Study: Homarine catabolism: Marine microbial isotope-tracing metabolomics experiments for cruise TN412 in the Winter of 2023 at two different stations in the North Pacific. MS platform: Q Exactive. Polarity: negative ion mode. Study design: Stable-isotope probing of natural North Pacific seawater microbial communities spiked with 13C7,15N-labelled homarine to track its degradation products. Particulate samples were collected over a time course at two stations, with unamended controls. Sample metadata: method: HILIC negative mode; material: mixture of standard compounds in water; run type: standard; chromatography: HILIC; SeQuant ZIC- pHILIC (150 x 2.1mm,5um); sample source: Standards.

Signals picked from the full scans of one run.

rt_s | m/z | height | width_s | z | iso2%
779 | 171.067 | 1.4e5 | 4 | - | -
779 | 122.035 | 1.3e5 | 4 | - | -
779 | 134.035 | 1.3e5 | 6 | - | -
779 | 159.067 | 1.1e5 | 4 | - | -
779 | 175.062 | 8.3e4 | 8 | - | -
779 | 93.008 | 8.1e4 | 4 | - | -
779 | 187.062 | 7.0e4 | 8 | - | -
779 | 116.024 | 6.1e4 | 6 | - | -
779 | 186.078 | 6.1e4 | 7 | - | -
780 | 83.024 | 5.9e5 | 5 | - | -
780 | 109.040 | 4.8e5 | 5 | - | -
780 | 65.013 | 2.8e5 | 5 | - | -
780 | 68.013 | 2.5e5 | 4 | - | -
780 | 112.039 | 2.0e5 | 10 | - | -
780 | 92.024 | 2.0e5 | 3 | - | -
780 | 81.045 | 1.7e5 | 4 | - | -
780 | 98.024 | 1.7e5 | 10 | - | -
780 | 136.051 | 1.4e5 | 4 | - | -
780 | 107.024 | 1.1e5 | 6 | - | -
780 | 147.067 | 1.0e5 | 10 | - | -
780 | 150.066 | 1.0e5 | 4 | - | -
780 | 124.051 | 9.4e4 | 5 | - | -
780 | 108.019 | 6.9e4 | 6 | - | -
780 | 214.021 | 6.0e4 | 6 | - | -
781 | 61.017 | 4.4e5 | 7 | - | -
781 | 156.000 | 7.8e4 | 42 | - | -
784 | 132.983 | 5.9e5 | 10 | - | -
784 | 558.065 | 1.4e5 | 11 | - | -
784 | 363.079 | 8.6e4 | 14 | - | -
788 | 68.013 | 3.3e5 | 7 | - | -
788 | 82.040 | 2.8e5 | 8 | - | -
788 | 122.035 | 2.1e5 | 10 | - | -
788 | 95.024 | 1.8e5 | 7 | - | -
788 | 65.997 | 1.4e5 | 6 | - | -
789 | 65.013 | 4.3e5 | 7 | - | -
789 | 92.024 | 3.8e5 | 7 | - | -
789 | 82.029 | 2.5e5 | 7 | - | -
789 | 81.045 | 2.2e5 | 7 | - | -
789 | 111.055 | 1.6e5 | 7 | - | -
789 | 61.004 | 5.6e4 | 6 | - | -
790 | 69.008 | 1.3e5 | 7 | - | -
790 | 84.019 | 6.1e4 | 5 | - | -
790 | 173.046 | 5.7e4 | 6 | - | -
791 | 171.006 | 5.2e5 | 12 | - | -
791 | 61.002 | 1.7e5 | 6 | - | -
794 | 135.944 | 1.6e5 | 88 | - | -
794 | 607.078 | 1.3e5 | 12 | 1 | -
795 | 80.916 | 1.3e5 | 4 | - | -
795 | 78.918 | 6.6e4 | 9 | - | -
796 | 302.534 | 2.4e5 | 14 | - | -
797 | 221.972 | 2.7e5 | 13 | - | -
798 | 76.990 | 4.4e5 | 81 | - | -
799 | 122.024 | 2.3e5 | 14 | - | -
799 | 117.018 | 8.5e4 | 18 | - | -
799 | 628.045 | 7.2e4 | 13 | - | -
800 | 303.035 | 6.3e4 | 9 | - | -
801 | 96.969 | 1.3e5 | 5 | - | -
802 | 145.051 | 4.3e5 | 4 | - | -
802 | 207.977 | 1.1e5 | 12 | - | -
802 | 84.019 | 7.9e4 | 19 | - | -
803 | 92.024 | 4.3e5 | 5 | - | -
803 | 121.040 | 1.7e5 | 6 | - | -
805 | 210.078 | 6.5e4 | 10 | - | -
806 | 121.051 | 4.2e5 | 8 | - | -
806 | 148.051 | 3.7e5 | 28 | - | -
806 | 82.040 | 3.7e5 | 18 | - | -
806 | 66.009 | 3.6e5 | 11 | - | -
806 | 82.029 | 3.6e5 | 14 | - | -
806 | 96.959 | 3.5e5 | 4 | - | -
806 | 163.062 | 3.5e5 | 15 | - | -
806 | 90.009 | 2.8e5 | 14 | - | -
806 | 150.066 | 2.5e5 | 20 | - | -
806 | 107.024 | 2.4e5 | 15 | - | -
806 | 147.067 | 2.2e5 | 11 | - | -
806 | 159.067 | 2.2e5 | 29 | - | -
806 | 110.035 | 2.2e5 | 15 | - | -
806 | 175.062 | 2.1e5 | 24 | - | -
806 | 140.965 | 2.1e5 | 4 | - | -
806 | 124.051 | 2.0e5 | 21 | - | -
806 | 138.066 | 1.7e5 | 14 | - | -
806 | 97.040 | 1.4e5 | 22 | - | -
806 | 80.916 | 1.3e5 | 6 | - | -
806 | 168.990 | 1.3e5 | 14 | - | -
806 | 111.019 | 1.1e5 | 22 | - | -
806 | 100.985 | 1.1e5 | 8 | - | -
806 | 78.918 | 1.0e5 | 6 | - | -
806 | 99.019 | 1.0e5 | 23 | - | -
806 | 108.056 | 1.0e5 | 12 | - | -
806 | 137.035 | 9.9e4 | 17 | - | -
806 | 104.024 | 8.7e4 | 10 | - | -
806 | 173.046 | 8.4e4 | 14 | - | -
806 | 140.046 | 7.8e4 | 18 | - | -
806 | 138.030 | 7.7e4 | 15 | - | -
806 | 135.067 | 7.6e4 | 11 | - | -
806 | 160.062 | 6.8e4 | 20 | - | -
806 | 184.062 | 6.5e4 | 24 | - | -
806 | 162.078 | 6.2e4 | 18 | - | -
806 | 156.942 | 6.0e4 | 35 | - | -
806 | 94.040 | 5.8e4 | 7 | - | -
806 | 191.093 | 5.7e4 | 24 | - | -
